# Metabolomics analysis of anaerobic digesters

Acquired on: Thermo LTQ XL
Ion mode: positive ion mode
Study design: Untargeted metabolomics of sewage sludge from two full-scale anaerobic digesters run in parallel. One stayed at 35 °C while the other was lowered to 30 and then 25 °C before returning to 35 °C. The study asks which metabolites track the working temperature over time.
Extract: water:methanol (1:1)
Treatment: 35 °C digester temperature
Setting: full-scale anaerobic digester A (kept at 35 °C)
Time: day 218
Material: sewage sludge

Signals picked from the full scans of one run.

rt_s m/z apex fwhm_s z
1194 325.073 3.5e4 46 -
1194 164.140 1.5e4 10 -
1194 164.094 1.4e4 10 -
1195 326.068 2.6e4 28 -
1195 164.124 1.6e4 34 -
1196 74.096 2.4e5 13 -
1196 140.002 2.4e5 13 1
1196 193.143 9.2e3 20 -
1197 104.107 9.4e3 9 -
1198 88.075 1.6e5 45 -
1198 164.049 2.3e4 39 -
1198 164.098 1.7e4 14 -
1199 164.106 9.5e4 11 -
1199 286.098 9.5e3 10 -
1200 286.108 2.9e4 11 -
1201 166.106 3.1e5 9 -
1202 164.119 2.3e4 16 -
1202 402.046 9.5e3 8 -
1203 100.112 9.7e3 14 -
1204 105.042 9.4e3 26 -
1205 74.096 2.4e5 13 -
1207 77.071 1.6e4 7 -
1207 553.208 8.8e3 16 -
1207 241.049 8.8e3 16 -
1207 458.347 8.5e3 14 -
1208 305.087 2.0e4 5 -
1209 286.120 3.6e4 22 -
1209 286.106 2.7e4 26 -
1209 268.099 1.4e4 5 -
1209 288.119 1.1e4 14 -
1209 164.129 9.8e3 26 -
1210 164.085 9.0e3 29 -
1210 89.071 8.2e3 7 -
1211 146.094 2.9e4 6 -
1211 325.069 1.7e4 11 -
1212 384.082 2.3e4 37 -
1213 207.159 8.8e3 5 -
1214 183.047 3.1e4 49 -
1214 391.285 1.2e4 6 -
1215 268.097 3.2e4 20 -
